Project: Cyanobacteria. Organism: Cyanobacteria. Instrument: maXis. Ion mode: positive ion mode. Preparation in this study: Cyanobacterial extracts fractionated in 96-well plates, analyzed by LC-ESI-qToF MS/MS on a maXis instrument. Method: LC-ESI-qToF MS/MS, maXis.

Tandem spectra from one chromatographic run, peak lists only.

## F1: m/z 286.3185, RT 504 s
90.9716	46
98.0970	49
146.1151	52
160.1290	57
193.1920	52
200.8542	44
234.1549	44
243.1306	55
247.0826	54
253.1824	51
268.2994	62
283.1875	43
284.1999	46
284.2939	100

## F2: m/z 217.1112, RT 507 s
81.9819	75
170.0546	75
172.0327	75
175.1266	100
181.0249	55
197.1930	72
215.0891	83

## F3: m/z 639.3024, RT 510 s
451.2101	58
465.2266	29
466.2339	42
492.2167	25
493.2576	39
494.2614	31
503.2444	30
521.2519	47
522.2560	34
537.2453	36
538.2567	100
539.2576	55
565.2434	57
566.2478	35

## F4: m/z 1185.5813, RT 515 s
593.2744	100
594.2766	37
595.2776	12

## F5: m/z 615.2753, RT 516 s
161.1354	7
173.0942	6
287.1094	7
477.0335	8
510.2005	10
524.2187	9
539.2402	100
540.2410	47
541.2407	9
572.4007	7
584.3855	7
593.2773	6
613.2124	10
613.3397	12

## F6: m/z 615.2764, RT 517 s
109.1048	7
193.0649	7
299.1972	8
485.3019	8
539.2401	100
539.3249	10
540.2455	22
541.2434	9
583.2395	12
594.3821	7
596.5092	8
613.2584	8
613.3301	15
613.4017	9

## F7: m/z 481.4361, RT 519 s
158.9653	56
218.9579	53
248.7217	61
279.1533	61
292.1393	81
321.2294	67
340.1334	68
349.1592	57
400.1516	71
430.3932	53
441.2953	82
478.2649	68
478.5348	54
479.4070	100

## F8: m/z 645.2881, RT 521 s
301.2129	19
509.2195	18
522.1997	25
537.2229	100
538.2302	28
571.2264	19
572.2390	33
581.2170	21
582.2109	27
602.4226	21
625.4343	26
626.4409	22
642.4013	18
643.4546	25

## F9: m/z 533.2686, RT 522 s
121.1004	12
174.0303	13
225.1290	11
253.0612	13
279.2296	16
331.2147	13
476.2164	11
476.3081	12
500.2191	32
501.2285	12
515.2440	100
516.2430	32
530.5236	14
531.5388	11

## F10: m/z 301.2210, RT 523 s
103.0787	5
125.0944	7
173.1676	5
182.9528	5
221.2218	4
224.2102	5
239.2349	15
240.2403	19
241.2458	4
257.2480	25
258.2510	100
259.2531	18
275.2582	7
276.2616	41

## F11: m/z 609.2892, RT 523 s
310.1565	15
435.2227	15
463.2148	18
477.2225	17
478.2274	15
479.2325	15
521.2132	17
533.2531	16
535.2304	13
547.2648	12
550.2552	100
551.2592	37
552.2628	12
607.2896	35

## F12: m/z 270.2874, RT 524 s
125.1281	82
137.0211	73
151.0517	100
158.1107	77
190.8728	78
227.0951	68
228.2422	75
251.1978	60

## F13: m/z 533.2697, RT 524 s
279.2268	11
459.2122	12
471.2602	14
486.2049	16
487.2032	11
500.2193	26
501.2288	16
502.2272	16
505.2637	15
515.2426	100
516.2454	42
517.2518	15
530.5297	16
531.5323	11

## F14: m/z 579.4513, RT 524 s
107.0523	7
203.1001	4
238.0693	6
301.2100	100
302.2137	18
303.2100	6
310.0846	5
364.2495	5
418.3806	5
455.3904	4
514.7911	5
542.4499	6
576.4518	7
577.3946	9

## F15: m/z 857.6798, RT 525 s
124.0462	9
203.0573	9
205.0789	13
257.1915	9
289.1364	9
301.2106	100
302.2112	13
347.1834	9
405.1711	9
507.3316	11
535.2652	9
584.4241	11
739.4835	9
775.4349	10

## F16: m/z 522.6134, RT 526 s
134.0231	93
147.0862	100
192.0596	65
197.0758	68
257.2744	66
301.2159	69
305.0968	72
320.1885	69
408.4747	79
434.1334	71
481.8488	75
502.3859	69
503.3008	66
519.3430	66

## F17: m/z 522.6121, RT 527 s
130.0737	47
178.0544	52
257.2394	70
268.0924	41
270.3129	100
275.2069	46
333.1334	43
347.2910	51
390.2487	56
442.2993	49
485.2932	42
498.4771	43
520.3510	58
520.5678	52

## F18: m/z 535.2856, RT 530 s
433.2027	13
434.1974	12
434.2540	16
435.2538	14
436.2603	18
447.2191	14
499.2074	13
506.2289	12
507.2773	19
508.2831	15
515.2418	15
516.2424	12
533.2546	100
533.3795	22

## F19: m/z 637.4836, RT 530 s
135.1035	54
189.0952	45
228.9552	42
279.8118	41
364.8878	45
371.1300	45
465.2344	69
537.2561	47
565.2856	42
566.2548	54
573.2915	45
593.4374	100
634.4287	75
635.2726	43

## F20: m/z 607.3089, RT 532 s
447.2185	19
448.2177	15
460.2238	31
461.2319	34
462.2330	26
506.2351	15
519.2530	18
520.2547	14
533.2537	100
534.2560	35
535.2656	38
536.2675	21
562.2444	16
580.3018	17

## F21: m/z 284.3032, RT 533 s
111.0800	56
112.1167	53
135.1128	49
139.1140	93
156.8868	51
177.1648	62
195.1722	100
227.2240	55
237.2023	62
242.0222	52
243.0698	61
247.2440	87
265.2522	55
266.2512	52

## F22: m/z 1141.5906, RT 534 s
533.2568	10
533.3240	4
534.2432	11
535.2670	100
536.2706	51
537.2752	15
607.2916	77
608.2933	48
609.2958	18
647.4170	5

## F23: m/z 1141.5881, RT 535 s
327.2209	9
452.1009	5
487.2111	5
533.2534	9
535.2690	100
536.2769	37
537.2698	15
538.2856	5
588.2796	5
607.2877	91
608.2937	40
609.2914	10
630.2823	6
676.2717	5

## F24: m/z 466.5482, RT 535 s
239.2069	37
251.1215	100
269.2343	42
270.3130	34
314.1199	48
322.2039	33
332.1245	40
336.1836	65
422.1425	37
455.2419	36
463.1871	35
463.3112	54
464.2913	37
464.3720	37

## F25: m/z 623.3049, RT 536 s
299.2057	15
435.2224	22
463.2122	25
477.2240	22
534.2509	13
535.2340	15
539.2262	15
550.2537	100
551.2610	30
552.2614	13
595.2512	12
596.2584	13
620.4994	12
621.5019	13

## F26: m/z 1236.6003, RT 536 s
158.9652	8
223.1387	8
327.2317	10
457.3419	10
539.2388	100
540.2436	38
540.4440	11
607.2916	36
608.2877	20
610.3920	10
629.2711	54
630.2729	44
637.3008	18
651.2644	10

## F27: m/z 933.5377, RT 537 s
387.1765	10
460.2065	9
561.2237	100
562.2234	31
563.2280	14
605.2138	12
606.2187	13
607.2896	18
613.2522	13
635.2507	15
651.2509	59
652.2578	28
653.2626	19
673.2246	11

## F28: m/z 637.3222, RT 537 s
459.2129	18
460.2239	17
476.2238	22
485.2331	16
486.2297	18
503.2424	37
531.2372	78
532.2399	37
549.2471	100
550.2505	31
559.2342	64
571.3968	23
591.2609	74
592.2648	25

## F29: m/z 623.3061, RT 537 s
421.2431	14
463.2066	20
464.2063	17
477.2277	33
478.2321	12
521.2124	13
533.2560	10
536.2403	11
549.2565	12
550.2548	100
551.2576	52
552.2567	14
552.3011	10
620.4929	12

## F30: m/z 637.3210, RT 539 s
226.9495	32
476.2179	41
486.2386	32
505.2227	26
515.2450	51
521.2532	36
531.2394	87
532.2351	30
549.2457	100
550.2534	78
559.2335	67
560.2399	33
591.2615	82
592.2648	38
